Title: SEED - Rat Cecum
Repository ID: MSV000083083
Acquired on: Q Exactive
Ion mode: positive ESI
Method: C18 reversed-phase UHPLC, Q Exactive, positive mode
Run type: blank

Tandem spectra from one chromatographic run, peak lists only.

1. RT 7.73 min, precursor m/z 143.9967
strong (>30%): 84.9597 120.0234 122.0191
medium (5-30%): 97.0075 102.9701 121.9660
weak (<5%): 78.9970 102.0128 120.9808

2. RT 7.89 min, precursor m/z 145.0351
strong (>30%): 122.0191
medium (5-30%): 84.9596 97.0076 121.9661
weak (<5%): 62.9295

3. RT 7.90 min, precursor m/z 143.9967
strong (>30%): 84.9597 120.0235 122.0192
medium (5-30%): 97.0075 102.9701 121.9659
weak (<5%): 102.0129 120.9807

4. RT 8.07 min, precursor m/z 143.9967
strong (>30%): 84.9597 120.0235 122.0191
medium (5-30%): 97.0076 102.0128 102.9701 121.9660
weak (<5%): 78.9972 120.9811

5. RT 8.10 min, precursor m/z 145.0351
strong (>30%): 122.0191
medium (5-30%): 84.9598 97.0075 121.9659
weak (<5%): 62.9294 102.9703 104.0084

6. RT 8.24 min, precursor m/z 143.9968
strong (>30%): 84.9598 120.0235 122.0192
medium (5-30%): 97.0075 102.9703 121.9663
weak (<5%): 78.9973

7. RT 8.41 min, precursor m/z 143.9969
strong (>30%): 84.9598 120.0235 122.0192
medium (5-30%): 97.0075 102.9701 121.9666
weak (<5%): 78.9976 102.0132 120.9813

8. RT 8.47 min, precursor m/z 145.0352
strong (>30%): 122.0192
medium (5-30%): 84.9598 97.0076 121.9661
weak (<5%): 102.9701 104.0089

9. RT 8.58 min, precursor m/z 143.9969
strong (>30%): 84.9598 120.0236 122.0192
medium (5-30%): 97.0077 102.9703 121.9664
weak (<5%): 102.0131 120.9805

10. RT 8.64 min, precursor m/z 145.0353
strong (>30%): 122.0192
medium (5-30%): 84.9597 97.0077 121.9664
weak (<5%): 78.9970

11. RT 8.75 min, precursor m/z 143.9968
strong (>30%): 84.9597 120.0235 122.0190
medium (5-30%): 78.9974 97.0074 102.9701 121.9664
weak (<5%): 102.0132 120.9810

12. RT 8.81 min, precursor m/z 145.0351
strong (>30%): 122.0191
medium (5-30%): 84.9597 97.0075 121.9663
weak (<5%): 104.0089

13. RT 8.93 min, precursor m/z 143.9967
strong (>30%): 84.9597 120.0235 122.0190
medium (5-30%): 97.0076 102.9701 121.9665
weak (<5%): 78.9974 102.0134 120.9811

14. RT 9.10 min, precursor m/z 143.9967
strong (>30%): 84.9597 120.0234 122.0191
medium (5-30%): 97.0076 102.9701 120.9809 121.9662
weak (<5%): 71.9521 78.9975 102.0129

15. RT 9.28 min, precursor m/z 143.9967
strong (>30%): 84.9597 120.0235 122.0191
medium (5-30%): 78.9975 97.0076 102.0132 102.9701 120.9812 121.9664

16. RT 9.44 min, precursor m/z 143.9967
strong (>30%): 84.9597 120.0234 122.0191
medium (5-30%): 97.0075 102.9702 121.9659
weak (<5%): 102.0129 120.9803

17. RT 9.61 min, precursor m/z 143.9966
strong (>30%): 84.9597 120.0235 122.0190
medium (5-30%): 97.0075 102.9704 121.9659
weak (<5%): 56.9651 78.9972 102.0129 120.9808

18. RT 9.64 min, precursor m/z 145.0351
strong (>30%): 122.0191
medium (5-30%): 84.9596 97.0074 121.9661
weak (<5%): 62.9294 78.9972 102.9704

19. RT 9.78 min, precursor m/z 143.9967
strong (>30%): 84.9597 120.0235 122.0192
medium (5-30%): 78.9972 97.0076 102.0132 102.9702 121.9659
weak (<5%): 104.0086 120.9805

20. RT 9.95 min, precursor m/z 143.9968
strong (>30%): 84.9597 120.0235 121.9661 122.0191
medium (5-30%): 62.9294 97.0076 102.0127 102.9702
weak (<5%): 60.9581 78.9972 103.9556 112.0123 120.9647 120.9808

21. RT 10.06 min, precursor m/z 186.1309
strong (>30%): 88.0214 186.1283
medium (5-30%): 54.0403 61.0109 61.9823 84.9598 86.0963 93.0368 163.1149

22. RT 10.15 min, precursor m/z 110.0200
strong (>30%): 87.0040
medium (5-30%): 77.9988 96.0092
weak (<5%): 67.0545 72.9373 86.0064 90.9474

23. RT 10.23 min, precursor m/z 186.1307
strong (>30%): 79.0209 93.0366 122.9649 163.1149 186.1282
medium (5-30%): 54.9578 61.0109 64.9114 75.0261 88.0216 95.0159 109.8423 120.9646 121.9672 145.1040 163.9881

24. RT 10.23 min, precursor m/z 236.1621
strong (>30%): 236.1621
medium (5-30%): 74.9408 90.9765

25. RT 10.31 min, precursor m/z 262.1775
strong (>30%): 262.1766
medium (5-30%): 51.0615 130.0783 172.8175

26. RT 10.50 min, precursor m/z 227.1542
strong (>30%): 227.1541
weak (<5%): 81.0704 195.9964

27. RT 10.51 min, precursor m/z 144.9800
strong (>30%): 121.9661
medium (5-30%): 62.9294 103.9555
weak (<5%): 144.9820

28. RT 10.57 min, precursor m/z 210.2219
strong (>30%): 128.9506 146.9612
medium (5-30%): 88.9688 119.9574 210.2213
weak (<5%): 55.9350 111.9846 169.9780

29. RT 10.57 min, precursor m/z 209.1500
strong (>30%): 117.9594 135.9700
medium (5-30%): 126.9570 144.9688 158.9857 168.0760 185.9965
weak (<5%): 57.9933 61.0023 83.0857 145.9645 149.8218 152.1057 162.9434 167.9854

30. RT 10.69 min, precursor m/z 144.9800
strong (>30%): 121.9661
medium (5-30%): 62.9294 103.9555
weak (<5%): 144.9820

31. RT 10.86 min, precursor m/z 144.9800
strong (>30%): 121.9661
medium (5-30%): 62.9294 103.9556
weak (<5%): 144.9821

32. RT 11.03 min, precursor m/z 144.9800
strong (>30%): 121.9660
medium (5-30%): 62.9294 103.9554
weak (<5%): 144.9820

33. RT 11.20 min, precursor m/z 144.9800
strong (>30%): 121.9660
medium (5-30%): 62.9294 103.9555
weak (<5%): 144.9822

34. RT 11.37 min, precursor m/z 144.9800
strong (>30%): 121.9660
medium (5-30%): 62.9294 103.9555
weak (<5%): 120.9645 144.9821

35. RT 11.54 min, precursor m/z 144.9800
strong (>30%): 121.9660
medium (5-30%): 62.9294 103.9556
weak (<5%): 144.9822

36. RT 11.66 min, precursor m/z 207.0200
strong (>30%): 115.9640
medium (5-30%): 133.9745 184.0013
weak (<5%): 116.9717 126.0665 132.8492 133.9967 139.9084 156.9902 165.9907 172.9353 193.8616 201.0537

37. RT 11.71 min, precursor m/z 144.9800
strong (>30%): 121.9660
medium (5-30%): 62.9294 103.9555
weak (<5%): 144.9820

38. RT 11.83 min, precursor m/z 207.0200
strong (>30%): 115.9639
medium (5-30%): 133.9747 184.0018
weak (<5%): 116.9721 154.9903 156.9909 165.9906

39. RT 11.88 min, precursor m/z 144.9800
strong (>30%): 121.9659
medium (5-30%): 62.9293 103.9554
weak (<5%): 144.9821
